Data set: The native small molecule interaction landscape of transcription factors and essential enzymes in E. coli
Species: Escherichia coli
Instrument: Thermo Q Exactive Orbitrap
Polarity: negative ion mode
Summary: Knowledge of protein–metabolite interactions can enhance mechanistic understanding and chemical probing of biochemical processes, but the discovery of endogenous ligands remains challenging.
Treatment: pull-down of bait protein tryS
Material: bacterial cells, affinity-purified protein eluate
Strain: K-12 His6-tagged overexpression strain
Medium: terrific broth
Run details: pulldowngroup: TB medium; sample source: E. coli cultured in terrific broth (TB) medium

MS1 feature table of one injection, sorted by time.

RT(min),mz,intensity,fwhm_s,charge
9.03,616.319,1.1e5,8,-
9.03,117.018,1.0e5,22,-
9.03,230.986,9.4e4,9,-
9.03,118.013,9.0e4,9,-
9.07,130.991,1.2e5,38,-
9.09,153.018,1.1e5,10,-
9.09,753.546,9.9e4,14,-
9.09,139.006,9.4e4,9,-
9.09,194.045,8.8e4,9,-
9.10,479.286,1.3e5,9,-
9.10,178.993,8.2e4,10,-
9.12,402.006,1.1e5,10,-
9.12,399.202,8.8e4,7,-
9.14,229.144,1.3e5,30,-
9.14,641.572,1.3e5,14,-
9.14,216.095,1.3e5,72,-
9.14,327.108,1.2e5,6,-
9.14,158.081,1.1e5,15,-
9.14,282.146,1.0e5,7,-
9.16,281.248,1.2e5,13,-
9.16,369.155,1.2e5,50,-
9.16,401.181,1.2e5,19,-
9.16,246.106,1.1e5,12,-
9.16,349.186,9.2e4,16,-
9.18,257.066,1.2e5,10,-
9.18,151.075,8.3e4,12,-
9.18,279.163,8.3e4,9,-
9.22,528.247,1.3e5,38,-
9.22,155.001,1.1e5,13,-
9.24,369.241,1.4e5,42,-
9.24,203.055,1.1e5,22,-
9.24,212.092,1.1e5,13,-
9.26,415.197,1.1e5,38,-
9.26,231.050,9.8e4,7,-
9.28,136.039,1.2e5,27,-
9.28,122.023,1.2e5,10,-
9.28,339.290,1.0e5,14,-
9.28,227.165,1.0e5,27,-
9.28,135.893,9.8e4,7,-
9.28,209.081,8.6e4,9,-
9.30,152.985,1.2e5,20,-
9.30,243.051,1.1e5,25,-
9.32,274.138,9.6e4,8,-
9.34,207.138,9.7e4,21,-
9.37,425.231,1.2e5,46,-
9.37,447.260,1.1e5,15,-
9.37,143.047,1.0e5,24,-
9.39,283.191,1.3e5,23,-
9.39,169.069,8.9e4,6,-
9.41,287.077,9.1e4,7,-
9.43,149.060,1.4e5,17,-
9.43,305.124,1.2e5,19,-
9.45,271.155,1.1e5,24,-
9.47,341.124,9.9e4,20,-
9.47,230.986,9.4e4,12,-
9.49,201.039,1.3e5,29,-
9.49,257.066,1.2e5,8,-
9.49,207.138,1.2e5,17,-
9.49,581.318,1.2e5,9,-
9.49,196.024,1.1e5,35,-
9.49,477.342,1.1e5,13,-
9.49,429.212,1.0e5,15,-
9.49,541.338,9.6e4,10,-
9.49,415.233,9.6e4,12,-
9.49,673.443,9.5e4,6,-
9.49,243.051,9.3e4,9,-
9.49,491.304,8.6e4,8,-
9.51,355.139,1.0e5,23,-
9.51,281.103,9.9e4,24,-
9.51,199.133,9.7e4,16,-
9.53,274.137,1.2e5,7,-
9.53,155.001,9.2e4,10,-
9.55,533.333,1.1e5,13,-
9.57,180.065,1.2e5,35,-
9.57,573.268,1.0e5,10,-
9.57,597.258,1.0e5,8,-
9.59,212.092,1.0e5,21,-
9.61,169.069,1.2e5,7,-
9.61,118.013,1.2e5,28,-
9.61,529.287,1.2e5,13,-
9.61,319.139,1.1e5,29,-
9.61,590.302,1.1e5,25,-
9.63,172.097,8.3e4,6,-
9.64,361.150,1.2e5,8,-
9.64,477.343,1.1e5,18,-
9.64,415.233,9.8e4,8,-
9.66,448.334,1.2e5,6,-
9.68,124.998,1.1e5,21,-
9.68,341.124,9.3e4,8,-
9.70,135.893,1.4e5,22,-
9.70,587.320,1.3e5,10,-
9.70,244.118,1.2e5,46,-
9.70,594.278,1.2e5,19,-
9.70,577.359,1.1e5,16,-
9.70,152.985,1.0e5,12,-
9.70,302.985,1.0e5,21,-
9.70,193.061,1.0e5,8,-
9.70,282.146,9.0e4,8,-
9.72,369.155,1.4e5,28,-
9.72,553.340,1.3e5,7,-
